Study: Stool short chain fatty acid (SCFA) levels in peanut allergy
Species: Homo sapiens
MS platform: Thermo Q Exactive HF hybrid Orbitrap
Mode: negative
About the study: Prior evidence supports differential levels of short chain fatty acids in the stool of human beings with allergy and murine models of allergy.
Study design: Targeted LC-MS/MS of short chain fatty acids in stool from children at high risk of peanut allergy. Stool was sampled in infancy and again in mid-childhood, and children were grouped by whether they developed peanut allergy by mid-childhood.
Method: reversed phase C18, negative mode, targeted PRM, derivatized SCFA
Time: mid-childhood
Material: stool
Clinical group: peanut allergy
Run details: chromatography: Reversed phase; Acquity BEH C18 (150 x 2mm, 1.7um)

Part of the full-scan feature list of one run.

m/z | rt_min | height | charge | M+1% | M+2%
256.895 | 6.40 | 6.1e3 | - | - | -
242.875 | 6.40 | 6.0e3 | - | - | -
327.860 | 6.40 | 4.8e3 | - | - | -
161.893 | 6.40 | 4.7e3 | - | - | -
468.897 | 6.41 | 6.2e3 | - | - | -
269.085 | 6.41 | 4.9e3 | - | - | -
299.114 | 6.41 | 5.7e3 | - | - | -
174.085 | 6.41 | 5.1e3 | - | - | -
168.923 | 6.42 | 5.6e3 | - | - | -
312.935 | 6.42 | 4.9e3 | - | - | -
384.863 | 6.42 | 4.9e3 | - | - | -
171.831 | 6.43 | 6.5e3 | - | - | -
231.124 | 6.43 | 6.1e3 | - | - | -
202.918 | 6.43 | 6.1e3 | - | - | -
172.830 | 6.43 | 5.8e3 | - | - | -
160.914 | 6.44 | 7.5e3 | - | - | -
180.930 | 6.44 | 8.7e3 | - | - | -
365.889 | 6.44 | 7.1e3 | - | - | -
244.897 | 6.44 | 5.8e3 | - | - | -
158.892 | 6.44 | 5.8e3 | - | - | -
375.844 | 6.44 | 4.8e3 | - | - | -
249.905 | 6.44 | 9.1e3 | - | - | -
235.862 | 6.45 | 9.0e3 | - | - | -
469.913 | 6.45 | 5.9e3 | - | - | -
364.878 | 6.45 | 7.3e3 | - | - | -
168.948 | 6.45 | 7.0e3 | - | - | -
307.062 | 6.45 | 5.1e3 | - | - | -
174.997 | 6.46 | 1.3e4 | - | - | -
168.835 | 6.46 | 6.3e3 | - | - | -
345.902 | 6.46 | 6.2e3 | - | - | -
165.894 | 6.46 | 5.3e3 | - | - | -
292.058 | 6.46 | 2.3e4 | - | - | -
219.862 | 6.46 | 4.9e3 | - | - | -
306.938 | 6.47 | 5.3e3 | - | - | -
285.080 | 6.47 | 2.6e4 | 1 | 19 | -
291.875 | 6.47 | 6.0e3 | - | - | -
314.924 | 6.47 | 5.2e3 | - | - | -
174.914 | 6.48 | 1.4e4 | - | - | -
171.831 | 6.49 | 6.3e3 | - | - | -
242.875 | 6.49 | 5.2e3 | - | - | -
174.085 | 6.49 | 5.3e3 | - | - | -
259.909 | 6.49 | 4.9e3 | - | - | -
387.876 | 6.50 | 5.5e3 | - | - | -
342.825 | 6.50 | 5.0e3 | - | - | -
386.147 | 6.51 | 7.7e3 | - | - | -
171.831 | 6.52 | 6.1e3 | - | - | -
160.914 | 6.52 | 7.6e3 | - | - | -
314.874 | 6.53 | 5.2e3 | - | - | -
180.929 | 6.53 | 8.1e3 | - | - | -
365.889 | 6.54 | 8.6e3 | - | - | -
252.099 | 6.54 | 8.1e3 | - | - | -
207.877 | 6.54 | 5.3e3 | - | - | -
216.013 | 6.54 | 4.8e3 | - | - | -
236.936 | 6.54 | 6.0e3 | - | - | -
168.948 | 6.54 | 5.8e3 | - | - | -
312.936 | 6.54 | 4.9e3 | - | - | -
213.076 | 6.54 | 4.7e3 | - | - | -
187.934 | 6.54 | 9.9e3 | - | - | -
309.857 | 6.54 | 7.4e3 | - | - | -
189.870 | 6.54 | 6.3e3 | - | - | -
345.902 | 6.54 | 5.4e3 | - | - | -
424.912 | 6.54 | 5.3e3 | - | - | -
171.831 | 6.54 | 5.2e3 | - | - | -
360.858 | 6.54 | 5.1e3 | - | - | -
375.844 | 6.54 | 5.0e3 | - | - | -
169.833 | 6.55 | 1.7e4 | - | - | -
207.051 | 6.55 | 5.1e3 | - | - | -
242.875 | 6.55 | 6.4e3 | - | - | -
264.929 | 6.55 | 6.1e3 | - | - | -
156.066 | 6.55 | 5.8e3 | - | - | -
243.087 | 6.55 | 5.6e3 | - | - | -
206.057 | 6.56 | 2.6e4 | - | - | -
298.105 | 6.56 | 5.5e3 | - | - | -
268.921 | 6.56 | 4.8e3 | - | - | -
358.861 | 6.56 | 4.7e3 | - | - | -
161.893 | 6.56 | 6.8e3 | - | - | -
180.813 | 6.56 | 6.6e3 | - | - | -
244.897 | 6.56 | 5.3e3 | - | - | -
291.110 | 6.57 | 2.0e4 | - | - | -
179.034 | 6.57 | 1.8e4 | - | - | -
174.914 | 6.57 | 1.5e4 | - | - | -
247.022 | 6.57 | 5.7e3 | - | - | -
235.861 | 6.57 | 9.1e3 | - | - | -
160.914 | 6.57 | 8.7e3 | - | - | -
171.831 | 6.57 | 6.5e3 | - | - | -
384.894 | 6.57 | 5.1e3 | - | - | -
430.929 | 6.58 | 4.8e3 | - | - | -
191.929 | 6.58 | 5.6e3 | - | - | -
167.836 | 6.59 | 1.9e4 | - | - | -
336.041 | 6.59 | 5.5e3 | - | - | -
190.014 | 6.59 | 7.3e3 | - | - | -
226.110 | 6.59 | 5.4e3 | - | - | -
291.865 | 6.59 | 5.5e3 | - | - | -
342.131 | 6.59 | 4.8e3 | - | - | -
182.945 | 6.60 | 5.1e3 | - | - | -
171.019 | 6.60 | 6.1e3 | - | - | -
358.861 | 6.60 | 5.7e3 | - | - | -
175.060 | 6.60 | 4.9e3 | - | - | -
250.083 | 6.61 | 5.7e3 | - | - | -
181.931 | 6.61 | 5.4e3 | - | - | -
200.129 | 6.61 | 5.3e3 | - | - | -
185.915 | 6.62 | 5.7e3 | - | - | -
191.931 | 6.62 | 5.5e3 | - | - | -
226.900 | 6.63 | 5.3e3 | - | - | -
284.886 | 6.63 | 5.1e3 | - | - | -
337.116 | 6.63 | 2.4e4 | - | - | -
438.874 | 6.63 | 7.5e3 | - | - | -
160.914 | 6.63 | 7.0e3 | - | - | -
238.083 | 6.63 | 5.9e3 | - | - | -
179.902 | 6.64 | 7.2e3 | - | - | -
400.111 | 6.64 | 5.8e3 | - | - | -
266.995 | 6.64 | 4.9e3 | - | - | -
180.929 | 6.64 | 7.6e3 | - | - | -
362.147 | 6.64 | 7.0e3 | - | - | -
164.895 | 6.64 | 5.2e3 | - | - | -
165.894 | 6.65 | 5.8e3 | - | - | -
345.902 | 6.65 | 5.2e3 | - | - | -
255.085 | 6.65 | 5.1e3 | - | - | -
197.807 | 6.65 | 4.9e3 | - | - | -
235.861 | 6.65 | 9.2e3 | - | - | -
163.039 | 6.65 | 7.1e3 | - | - | -
159.886 | 6.65 | 5.5e3 | - | - | -
385.939 | 6.65 | 5.4e3 | - | - | -
280.094 | 6.66 | 7.4e3 | - | - | -
296.948 | 6.66 | 6.0e3 | - | - | -
202.918 | 6.66 | 5.4e3 | - | - | -
226.901 | 6.66 | 5.2e3 | - | - | -
187.061 | 6.66 | 6.1e3 | - | - | -
171.831 | 6.66 | 6.0e3 | - | - | -
299.115 | 6.67 | 9.0e3 | - | - | -
257.103 | 6.67 | 2.0e4 | - | - | -
211.046 | 6.67 | 6.3e3 | - | - | -
309.964 | 6.67 | 8.7e3 | - | - | -
160.914 | 6.67 | 7.8e3 | - | - | -
239.129 | 6.67 | 5.7e3 | - | - | -
168.948 | 6.68 | 7.5e3 | - | - | -
291.875 | 6.68 | 5.9e3 | - | - | -
196.894 | 6.68 | 5.5e3 | - | - | -
283.947 | 6.68 | 5.1e3 | - | - | -
266.115 | 6.69 | 1.8e4 | - | - | -
365.889 | 6.69 | 6.0e3 | - | - | -
217.108 | 6.69 | 5.8e3 | - | - | -
355.856 | 6.69 | 5.3e3 | - | - | -
385.224 | 6.69 | 1.6e4 | - | - | -
201.113 | 6.69 | 5.6e3 | - | - | -
391.897 | 6.69 | 4.8e3 | - | - | -
259.909 | 6.69 | 4.8e3 | - | - | -
181.931 | 6.69 | 4.8e3 | - | - | -
180.813 | 6.70 | 5.5e3 | - | - | -
204.966 | 6.70 | 5.4e3 | - | - | -
208.961 | 6.70 | 5.1e3 | - | - | -
256.895 | 6.70 | 4.9e3 | - | - | -
448.219 | 6.70 | 1.3e4 | - | - | -
421.200 | 6.70 | 5.6e3 | - | - | -
193.050 | 6.71 | 4.9e3 | - | - | -
220.924 | 6.71 | 4.8e3 | - | - | -
157.871 | 6.71 | 4.8e3 | - | - | -
180.929 | 6.71 | 8.7e3 | - | - | -
244.898 | 6.71 | 5.3e3 | - | - | -
473.154 | 6.72 | 1.1e4 | - | - | -
265.928 | 6.72 | 4.8e3 | - | - | -
161.045 | 6.72 | 4.8e3 | - | - | -
234.052 | 6.72 | 1.2e4 | - | - | -
296.089 | 6.72 | 9.7e3 | - | - | -
254.906 | 6.72 | 6.7e3 | - | - | -
219.862 | 6.72 | 6.4e3 | - | - | -
424.819 | 6.72 | 5.3e3 | - | - | -
352.873 | 6.72 | 5.3e3 | - | - | -
202.960 | 6.72 | 5.0e3 | - | - | -
311.935 | 6.72 | 1.4e4 | - | - | -
168.948 | 6.72 | 6.8e3 | - | - | -
259.014 | 6.72 | 6.6e3 | - | - | -
187.014 | 6.72 | 5.7e3 | - | - | -
389.892 | 6.72 | 5.5e3 | - | - | -
196.885 | 6.72 | 5.0e3 | - | - | -
360.240 | 6.73 | 7.1e3 | - | - | -
306.938 | 6.73 | 5.4e3 | - | - | -
207.877 | 6.73 | 4.9e3 | - | - | -
174.914 | 6.73 | 1.5e4 | - | - | -
163.897 | 6.73 | 1.4e4 | - | - | -
199.097 | 6.73 | 1.4e4 | - | - | -
204.966 | 6.73 | 5.7e3 | - | - | -
153.932 | 6.73 | 5.4e3 | - | - | -
238.047 | 6.74 | 1.1e4 | - | - | -
171.831 | 6.74 | 5.9e3 | - | - | -
314.953 | 6.74 | 5.5e3 | - | - | -
243.124 | 6.75 | 1.8e4 | - | - | -
220.073 | 6.75 | 9.2e3 | - | - | -
250.083 | 6.75 | 5.1e3 | - | - | -
249.032 | 6.75 | 9.8e3 | - | - | -
360.858 | 6.75 | 5.1e3 | - | - | -
256.895 | 6.75 | 4.8e3 | - | - | -
189.870 | 6.76 | 5.6e3 | - | - | -
398.887 | 6.76 | 5.2e3 | - | - | -
174.085 | 6.76 | 5.1e3 | - | - | -
291.865 | 6.76 | 5.1e3 | - | - | -
168.948 | 6.77 | 6.7e3 | - | - | -
242.875 | 6.77 | 5.8e3 | - | - | -
288.915 | 6.77 | 5.0e3 | - | - | -
442.129 | 6.77 | 2.2e4 | - | - | -
